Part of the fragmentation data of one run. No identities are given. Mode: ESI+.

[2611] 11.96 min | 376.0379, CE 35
# >50%
307.955
# 4-15%
308.919

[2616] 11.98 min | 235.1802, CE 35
# >50%
86.021
# 4-15%
87.066

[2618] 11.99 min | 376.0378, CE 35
# >50%
307.935
# <4%
308.968

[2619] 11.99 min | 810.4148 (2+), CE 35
# >50%
736.474 / 679.958
# 15-50%
1164.423 / 665.958 / 787.788
# 4-15%
1221.443 / 722.615 / 1065.473 / 793.381 / 1165.514 / 801.626 / 994.416 / 788.439
# <4%
1222.582 / 308.238 / 727.351 / 1358.525 / 727.998

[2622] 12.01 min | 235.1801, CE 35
# >50%
86.081
# 4-15%
87.135

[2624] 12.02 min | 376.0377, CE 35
# >50%
307.973
# 4-15%
308.985

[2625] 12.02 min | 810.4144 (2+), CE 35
# >50%
736.422 / 679.920
# 15-50%
1164.491 / 722.467 / 787.836
# 4-15%
1221.501 / 665.795 / 1065.485 / 793.464 / 801.641 / 727.784 / 1165.599 / 994.411
# <4%
792.863 / 666.417 / 1222.612 / 788.606 / 308.141

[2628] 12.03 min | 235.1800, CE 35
# >50%
86.018
# 4-15%
87.053

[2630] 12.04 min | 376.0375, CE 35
# >50%
307.943
# <4%
308.951

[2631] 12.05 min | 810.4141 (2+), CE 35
# >50%
736.468 / 679.983
# 15-50%
1164.511
# 4-15%
665.980 / 787.844 / 722.552 / 1065.383 / 1221.487 / 793.154 / 1165.496 / 788.503 / 994.357
# <4%
801.948 / 1222.538 / 1066.571 / 727.356 / 727.963 / 456.300

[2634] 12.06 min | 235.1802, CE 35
# >50%
86.039
# 4-15%
87.126

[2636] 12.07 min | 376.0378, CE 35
# >50%
307.948
# 4-15%
308.951

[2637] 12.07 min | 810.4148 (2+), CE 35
# >50%
736.456 / 679.965
# 15-50%
1164.499 / 788.002
# 4-15%
665.960 / 722.514 / 1221.461 / 1065.361 / 793.092 / 1165.501 / 801.655 / 994.393 / 727.609
# <4%
1222.607 / 308.253 / 1358.510 / 1066.430 / 538.270

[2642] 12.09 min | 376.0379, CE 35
# >50%
307.933
# 4-15%
308.966

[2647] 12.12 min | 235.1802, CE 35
# >50%
86.021
# 4-15%
87.095

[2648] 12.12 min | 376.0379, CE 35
# >50%
307.927
# 4-15%
309.006

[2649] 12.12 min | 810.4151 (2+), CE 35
# >50%
736.488 / 679.901
# 15-50%
1164.385 / 665.987
# 4-15%
722.504 / 787.874 / 1221.418 / 1065.397 / 793.162 / 1165.591 / 801.692 / 994.408 / 727.680 / 1222.572
# <4%
788.487 / 308.131 / 1066.530 / 1136.548

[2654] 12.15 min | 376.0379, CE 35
# >50%
307.950
# 4-15%
308.919

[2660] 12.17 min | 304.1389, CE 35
# >50%
258.153
# 15-50%
286.168 / 236.163
# 4-15%
259.246 / 188.111 / 238.106 / 218.107 / 268.157 / 272.174 / 140.095 / 116.150 / 158.045 / 250.166 / 176.086 / 208.175 / 287.273 / 190.207 / 226.051

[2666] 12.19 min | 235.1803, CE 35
# >50%
86.017
# 4-15%
87.065

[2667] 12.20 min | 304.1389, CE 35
# >50%
258.164
# 15-50%
286.103 / 236.112
# 4-15%
188.091 / 238.140 / 268.149 / 218.076 / 250.062 / 140.093 / 208.149 / 158.050 / 272.086 / 116.013 / 206.094 / 254.162 / 204.174 / 226.142 / 190.083

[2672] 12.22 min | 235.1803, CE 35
# >50%
86.023
# 4-15%
87.133

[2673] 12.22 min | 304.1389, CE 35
# >50%
258.142
# 15-50%
286.135 / 236.100
# 4-15%
188.127 / 238.146 / 218.087 / 268.216 / 250.213 / 140.171 / 272.129 / 190.168 / 158.086 / 176.023 / 204.241 / 116.133 / 206.030 / 208.239 / 226.187

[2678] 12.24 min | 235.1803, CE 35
# >50%
86.065
# 4-15%
87.135

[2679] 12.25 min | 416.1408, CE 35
# >50%
284.034
# 4-15%
152.080

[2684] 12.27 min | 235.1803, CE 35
# >50%
86.057
# 4-15%
87.076

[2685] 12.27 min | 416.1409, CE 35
# >50%
284.120
# 4-15%
152.097

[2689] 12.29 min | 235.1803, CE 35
# >50%
86.059
# 4-15%
87.067

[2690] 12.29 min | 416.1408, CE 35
# >50%
284.114
# 4-15%
285.211 / 152.183

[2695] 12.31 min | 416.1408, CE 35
# >50%
284.114
# 4-15%
285.105 / 152.078

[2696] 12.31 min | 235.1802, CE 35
# >50%
86.081
# 4-15%
87.074

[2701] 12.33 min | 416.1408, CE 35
# >50%
284.076
# 4-15%
285.179 / 152.071

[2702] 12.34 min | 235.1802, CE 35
# >50%
86.032
# 4-15%
87.084

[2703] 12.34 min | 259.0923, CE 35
# >50%
217.077 / 173.109
# 15-50%
241.044
# 4-15%
199.097 / 215.186 / 171.123
# <4%
213.124 / 197.126 / 155.157

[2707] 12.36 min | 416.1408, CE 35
# >50%
284.078
# 4-15%
285.093 / 152.075

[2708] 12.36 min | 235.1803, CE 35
# >50%
86.064
# 4-15%
87.052

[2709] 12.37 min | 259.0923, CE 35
# >50%
217.091
# 15-50%
173.054 / 241.049
# 4-15%
199.050 / 215.143 / 171.112 / 213.072
# <4%
197.181

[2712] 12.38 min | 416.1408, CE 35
# >50%
284.084
# 4-15%
285.199 / 152.048

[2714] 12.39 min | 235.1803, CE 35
# >50%
86.053
# 4-15%
87.063

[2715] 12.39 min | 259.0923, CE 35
# >50%
217.096 / 173.088
# 15-50%
241.055
# 4-15%
199.108 / 215.196 / 171.118 / 213.095
# <4%
197.196 / 155.149

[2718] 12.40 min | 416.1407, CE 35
# >50%
284.133
# 4-15%
285.104 / 152.047

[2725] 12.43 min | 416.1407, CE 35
# >50%
284.088
# 4-15%
285.115 / 152.050

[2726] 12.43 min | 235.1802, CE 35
# >50%
86.049
# 4-15%
87.144

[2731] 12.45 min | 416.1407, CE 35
# >50%
284.069
# 4-15%
285.036 / 152.081

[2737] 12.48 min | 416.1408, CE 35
# >50%
284.077
# 4-15%
285.126 / 152.043

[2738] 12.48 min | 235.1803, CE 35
# >50%
86.068
# 4-15%
87.141

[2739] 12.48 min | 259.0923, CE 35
# >50%
217.097
# 15-50%
173.054 / 241.015
# 4-15%
199.101 / 215.108 / 171.121
# <4%
213.155 / 197.131 / 127.019 / 155.155

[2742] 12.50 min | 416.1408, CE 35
# >50%
284.044
# 4-15%
285.129 / 152.079

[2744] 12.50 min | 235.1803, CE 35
# >50%
86.037
# 4-15%
87.153

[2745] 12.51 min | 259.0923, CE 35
# >50%
217.099
# 15-50%
173.119 / 241.052
# 4-15%
199.108 / 215.221 / 171.178
# <4%
213.056 / 197.034

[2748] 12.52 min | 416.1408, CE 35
# >50%
284.110
# 4-15%
285.200 / 152.129

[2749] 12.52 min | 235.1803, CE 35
# >50%
86.070
# 4-15%
87.081

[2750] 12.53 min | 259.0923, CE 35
# >50%
217.075 / 173.097
# 15-50%
241.068
# 4-15%
218.205 / 198.997 / 171.088 / 215.158 / 212.991 / 242.105
# <4%
174.071 / 197.124 / 127.167 / 155.106

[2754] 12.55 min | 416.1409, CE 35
# >50%
284.105
# 4-15%
285.092 / 152.077

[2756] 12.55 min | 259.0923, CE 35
# >50%
217.064
# 15-50%
173.090 / 241.040
# 4-15%
218.173 / 199.044 / 171.107 / 215.152 / 213.057 / 242.133
# <4%
174.108 / 197.072

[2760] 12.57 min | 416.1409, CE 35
# >50%
284.103
# 4-15%
285.093 / 152.114

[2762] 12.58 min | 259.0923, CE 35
# >50%
217.072 / 173.041
# 15-50%
241.046
# 4-15%
218.050 / 199.036 / 215.044 / 171.142
# <4%
242.058 / 174.106 / 213.082 / 197.193 / 127.091

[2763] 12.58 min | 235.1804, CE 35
# >50%
86.016

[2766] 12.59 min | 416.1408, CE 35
# >50%
284.086
# 4-15%
285.116 / 152.043

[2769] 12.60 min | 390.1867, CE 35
# >50%
259.083

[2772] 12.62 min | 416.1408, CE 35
# >50%
284.103
# 4-15%
285.075 / 152.036

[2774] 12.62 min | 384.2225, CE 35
# >50%
132.047
# <4%
252.917

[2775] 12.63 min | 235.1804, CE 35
# >50%
86.051

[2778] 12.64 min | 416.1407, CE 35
# >50%
284.095
# 4-15%
285.184 / 152.143

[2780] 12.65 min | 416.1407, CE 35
# >50%
284.109
# 4-15%
285.121 / 152.086

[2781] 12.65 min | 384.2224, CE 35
# >50%
132.003
# <4%
252.964

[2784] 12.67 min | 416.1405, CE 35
# >50%
284.120
# 4-15%
285.106 / 152.076

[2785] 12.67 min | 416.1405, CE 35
# >50%
284.059
# 4-15%
285.063 / 152.100

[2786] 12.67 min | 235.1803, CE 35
# >50%
86.059
# 4-15%
87.057

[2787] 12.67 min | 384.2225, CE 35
# >50%
132.064

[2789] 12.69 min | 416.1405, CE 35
# >50%
284.118
# 4-15%
285.159 / 152.083

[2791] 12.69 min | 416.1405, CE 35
# >50%
284.091
# 4-15%
285.131
# <4%
152.054

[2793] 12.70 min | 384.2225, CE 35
# >50%
132.069
# <4%
252.909

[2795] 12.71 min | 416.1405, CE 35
# >50%
284.075
# 4-15%
285.092 / 152.061

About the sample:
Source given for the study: Cucurbita maxima
Mass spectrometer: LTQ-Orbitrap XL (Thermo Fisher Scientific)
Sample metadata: treatment: raw; organism: Cucurbita maxima; isolate: KDRI2022_SE67_CM0001
Dataset: LC-MS analysis of boiled squash
